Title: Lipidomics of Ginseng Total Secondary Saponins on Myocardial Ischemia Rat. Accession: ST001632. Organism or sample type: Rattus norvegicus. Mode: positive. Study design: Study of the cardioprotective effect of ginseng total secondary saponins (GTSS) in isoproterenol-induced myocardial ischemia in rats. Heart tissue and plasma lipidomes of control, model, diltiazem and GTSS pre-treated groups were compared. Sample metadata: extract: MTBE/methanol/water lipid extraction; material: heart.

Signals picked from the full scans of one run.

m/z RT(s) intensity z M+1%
520.333 157 2.9e3 - -
400.121 186 3.4e3 - -
696.537 199 8.3e3 1 47
724.568 199 3.5e3 - -
809.622 204 7.1e3 - -
837.652 204 4.6e3 - -
927.661 210 1.1e4 1 48
823.302 228 3.8e3 - -
415.169 236 8.1e3 - -
927.663 239 1.2e3 - -
702.496 247 1.9e3 - -
696.538 255 1.9e3 - -
809.411 274 3.1e3 - -
927.661 278 2.0e3 - -
407.240 291 6.7e3 - -
402.285 291 2.6e3 - -
809.621 293 1.8e3 - -
570.930 312 3.4e3 - -
696.537 322 2.0e3 - -
809.622 323 1.4e3 - -
753.253 338 2.7e3 - -
406.352 339 4.2e3 - -
780.281 340 2.2e3 - -
752.250 344 5.9e3 - -
820.237 346 3.9e3 1 45
720.223 358 2.5e3 - -
489.214 359 2.4e3 - -
793.598 364 1.7e3 - -
594.160 367 3.8e3 - -
715.208 372 1.6e3 - -
426.321 381 4.4e3 - -
667.102 384 4.2e3 - -
402.321 388 5.1e3 - -
685.272 396 1.0e4 1 31
440.337 399 1.0e4 - -
696.537 400 3.7e3 - -
816.581 401 3.1e3 - -
669.214 403 4.2e3 - -
648.236 403 3.9e3 - -
468.308 404 9.5e3 - -
647.233 407 9.4e3 - -
696.538 408 4.3e3 - -
928.664 409 4.4e3 - -
703.500 411 2.3e3 - -
702.496 414 6.7e3 - -
927.661 418 7.5e3 - -
594.160 418 3.7e3 - -
522.259 419 7.6e3 - -
662.329 421 1.2e4 - -
665.267 424 1.1e4 - -
592.264 426 9.8e3 - -
793.599 428 5.7e3 - -
680.514 429 7.5e3 - -
619.284 432 9.8e3 - -
579.292 432 8.3e3 - -
665.266 434 7.5e3 - -
516.306 435 1.0e4 - -
809.621 438 5.9e3 - -
574.314 439 1.0e4 - -
625.251 439 4.5e3 - -
605.283 440 4.8e3 - -
522.367 495 9.5e3 - -
523.346 501 1.0e4 - -
480.319 506 8.8e3 - -
468.298 508 6.4e3 - -
710.200 522 8.4e3 - -
702.497 531 1.0e4 - -
550.367 532 9.1e3 - -
927.660 532 6.1e3 - -
513.319 534 1.2e4 - -
748.265 535 5.3e3 - -
644.186 546 1.1e4 - -
482.336 553 9.7e3 - -
532.339 559 8.6e3 - -
793.599 560 9.2e3 - -
927.661 565 9.2e3 - -
696.537 565 4.9e3 - -
426.218 568 4.5e3 - -
686.238 568 3.9e3 - -
690.532 573 8.8e3 - -
680.514 574 1.0e4 - -
534.252 577 4.6e3 - -
928.667 577 4.0e3 - -
927.660 581 7.0e3 - -
685.233 584 6.2e3 - -
825.541 587 9.6e3 - -
680.514 589 1.2e4 - -
809.622 589 1.1e4 - -
484.339 589 9.2e3 - -
456.309 589 8.8e3 - -
506.360 589 5.8e3 - -
604.232 593 8.1e3 - -
487.279 600 9.9e3 - -
441.188 600 2.8e3 - -
482.324 601 6.5e3 - -
448.290 601 3.4e3 - -
713.199 602 4.4e3 - -
468.405 603 6.6e3 - -
426.218 603 6.6e3 - -
696.537 606 5.9e3 - -
